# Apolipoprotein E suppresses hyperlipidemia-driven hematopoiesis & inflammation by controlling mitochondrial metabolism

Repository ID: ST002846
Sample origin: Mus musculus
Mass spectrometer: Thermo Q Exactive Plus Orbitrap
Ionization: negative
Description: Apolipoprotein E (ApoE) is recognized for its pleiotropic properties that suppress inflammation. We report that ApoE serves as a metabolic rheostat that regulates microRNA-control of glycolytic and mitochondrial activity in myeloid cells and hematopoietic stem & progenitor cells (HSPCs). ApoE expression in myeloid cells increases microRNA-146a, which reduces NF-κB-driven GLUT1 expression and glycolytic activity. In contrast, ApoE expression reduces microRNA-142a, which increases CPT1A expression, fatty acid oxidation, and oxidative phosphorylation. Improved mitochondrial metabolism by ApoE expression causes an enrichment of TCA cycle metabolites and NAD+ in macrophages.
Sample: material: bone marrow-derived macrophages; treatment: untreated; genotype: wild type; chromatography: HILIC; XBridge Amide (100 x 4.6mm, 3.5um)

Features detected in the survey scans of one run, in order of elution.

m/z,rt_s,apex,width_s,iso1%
836.0183,466,1.0e5,43,-
436.4884,466,9.4e4,32,-
837.3495,466,9.1e4,46,-
127.9962,466,8.8e4,15,-
500.9877,466,7.5e4,29,-
408.9884,466,7.1e4,44,-
480.6569,466,6.6e4,12,-
446.6531,466,6.1e4,41,-
479.9915,466,5.8e4,19,-
766.0103,466,5.1e4,29,-
135.0313,466,4.9e4,15,-
786.3410,466,4.4e4,19,-
658.0030,466,4.1e4,44,-
839.5093,466,4.1e4,8,164
835.0167,466,4.1e4,22,149
61.9926,466,4.0e4,24,-
458.1068,468,3.3e5,9,20
123.9495,468,2.0e5,55,-
328.4848,468,1.8e5,53,-
89.0220,468,1.6e5,20,-
301.9832,468,1.6e5,50,-
108.9199,468,1.2e5,57,-
117.0558,468,1.2e5,10,-
500.3224,468,1.1e5,32,-
72.9412,468,5.2e4,26,-
150.0232,468,4.8e4,12,-
698.0002,468,4.2e4,38,-
62.9853,469,7.0e4,31,-
427.6544,469,6.7e4,46,-
551.9938,469,5.6e4,53,-
83.0507,469,4.9e4,26,-
766.6752,469,4.6e4,36,-
516.9910,469,4.3e4,41,-
128.0395,471,2.2e5,50,-
128.1864,471,2.1e5,14,-
62.0392,471,1.7e5,14,-
91.9670,471,8.5e4,55,-
71.0085,471,7.5e4,12,-
407.9898,471,7.3e4,48,-
62.0062,471,5.9e4,36,-
501.6538,471,4.1e4,39,-
119.0351,473,7.1e5,12,-
63.9926,473,1.8e5,44,-
498.3253,473,1.3e5,53,-
127.8838,473,1.1e5,22,-
463.9886,473,9.7e4,50,-
61.9372,473,8.8e4,15,-
61.9380,473,7.1e4,14,-
428.3201,473,6.9e4,19,-
381.4883,473,6.4e4,44,-
127.9436,473,6.0e4,50,-
73.0083,473,6.0e4,8,-
332.4788,473,5.8e4,46,-
410.9853,473,5.7e4,46,-
839.0142,473,5.4e4,43,-
552.6589,473,5.2e4,41,-
837.5150,473,4.6e4,26,-
178.0280,473,4.5e4,17,-
166.0093,474,4.7e5,42,-
133.0144,474,4.3e5,24,-
61.9892,474,2.3e5,12,-
497.6597,474,1.3e5,50,-
836.6837,474,8.1e4,29,-
61.9905,474,6.8e4,12,-
488.4930,474,6.5e4,39,-
70.9441,474,6.1e4,29,-
516.6589,474,5.6e4,44,-
110.9170,474,4.8e4,53,-
195.0780,474,4.0e4,12,-
313.9088,474,4.0e4,39,-
369.0689,476,1.5e5,10,-
88.9884,476,7.8e4,22,-
61.9753,476,6.7e4,7,-
371.0656,476,5.7e4,7,-
130.0421,476,5.3e4,22,-
145.0702,476,5.0e4,12,-
61.9939,476,4.6e4,19,-
61.9898,478,1.4e5,25,-
333.0919,478,9.4e4,7,-
88.9944,480,1.6e5,7,-
167.9895,480,1.5e5,8,-
124.9917,480,1.4e5,12,-
115.0766,480,1.4e5,27,-
99.0451,480,6.5e4,14,-
117.0237,480,6.2e4,15,-
169.0622,480,4.9e4,22,-
136.8633,481,1.2e6,52,-
144.8699,481,9.6e5,12,-
132.0127,481,9.0e5,12,-
146.8669,481,7.2e5,13,-
73.0297,481,5.2e5,59,-
145.0621,481,4.1e5,32,-
148.9914,481,3.5e5,8,-
115.0038,481,3.3e5,47,-
128.0405,481,2.5e5,50,-
138.8604,481,2.4e5,42,-
226.9688,481,1.8e5,7,-
166.0278,481,1.5e5,8,-
312.9089,481,1.5e5,51,-
139.0171,481,1.4e5,13,-
152.0123,481,1.4e5,39,-
61.9899,481,1.3e5,27,-
223.0614,481,1.2e5,8,-
134.8838,481,1.1e5,8,-
171.0778,481,1.1e5,15,-
194.0592,481,1.0e5,8,-
193.0276,481,8.7e4,39,-
167.0124,481,6.9e4,24,-
158.0825,483,1.1e6,38,10
89.1122,483,9.9e5,10,-
157.0508,483,9.8e5,55,9
270.9757,483,9.3e5,7,-
235.0452,483,9.0e5,7,-
88.9368,483,7.2e5,13,-
114.0246,483,7.0e5,7,-
132.8866,483,6.9e5,10,-
288.9864,483,6.5e5,8,-
166.8352,483,5.8e5,12,-
89.0028,483,5.5e5,8,-
192.9984,483,5.2e5,7,-
89.0285,483,4.8e5,13,-
89.0336,483,4.5e5,8,-
89.0549,483,4.4e5,8,-
88.8512,483,4.2e5,7,-
222.0120,483,3.8e5,7,-
148.8640,483,3.2e5,10,-
89.1981,483,3.1e5,10,-
159.0301,483,3.0e5,8,-
211.0089,483,3.0e5,8,-
168.8324,483,2.9e5,8,-
234.0490,483,2.9e5,7,-
110.9856,483,2.7e5,43,-
159.9471,483,2.6e5,10,-
172.0983,483,2.6e5,37,-
182.9474,483,2.4e5,8,-
314.9828,483,2.2e5,7,-
161.0823,483,2.1e5,18,-
243.0626,483,2.1e5,7,-
215.0677,483,2.0e5,12,-
237.0054,483,2.0e5,7,-
184.9446,483,2.0e5,8,-
175.0421,483,1.7e5,8,-
269.9792,483,1.6e5,7,-
88.9635,483,1.6e5,10,-
112.9994,483,1.5e5,35,-
287.9900,483,1.5e5,7,-
89.0314,483,1.4e5,15,-
126.0311,483,1.4e5,32,-
163.0404,483,1.3e5,47,-
185.0459,483,1.3e5,22,-
200.9220,483,1.3e5,7,-
207.0877,483,1.3e5,7,-
188.0932,483,1.2e5,18,-
252.8810,483,1.2e5,7,-
189.1135,483,9.8e4,30,-
209.0952,483,9.8e4,25,-
87.0455,483,8.5e4,10,-
140.0356,483,7.8e4,33,-
223.0744,483,7.7e4,35,-
184.0731,485,1.1e6,8,-
351.1027,485,8.9e5,10,24
387.0795,485,7.7e5,10,22
147.0665,485,7.3e5,10,-
129.0195,485,6.5e5,22,-
249.0790,485,5.2e5,8,-
96.9221,485,4.8e5,22,-
171.0666,485,4.3e5,40,-
322.0776,485,3.1e5,10,-
229.1349,485,2.7e5,8,-
137.0246,485,2.5e5,45,-
128.0305,485,2.5e5,42,-
128.0316,485,2.4e5,18,-
148.9803,485,2.1e5,8,-
191.0928,485,1.9e5,15,-
199.0380,485,1.8e5,7,-
198.9250,485,1.7e5,7,-
222.9693,485,1.6e5,7,-
130.0148,485,1.4e5,12,-
291.2099,485,1.3e5,32,-
129.0326,485,1.2e5,40,-
132.0304,485,1.1e5,42,-
175.0978,485,1.1e5,18,-
128.0739,485,9.3e4,50,-
174.9645,486,9.1e5,12,-
112.9857,486,8.5e5,56,-
89.0473,486,8.5e5,10,-
150.0232,486,7.6e5,8,-
187.0978,486,7.4e5,28,13
184.0208,486,7.3e5,12,-
243.9685,486,7.1e5,7,-
89.0210,486,6.8e5,13,-
105.0194,486,5.7e5,33,-
216.0880,486,5.3e5,8,-
157.0621,486,5.3e5,12,-
146.9833,486,5.2e5,18,-
177.0407,486,5.1e5,13,-
166.8360,486,5.1e5,10,-
152.9368,486,4.7e5,18,-
189.0770,486,4.7e5,18,-
147.0302,486,4.5e5,12,-
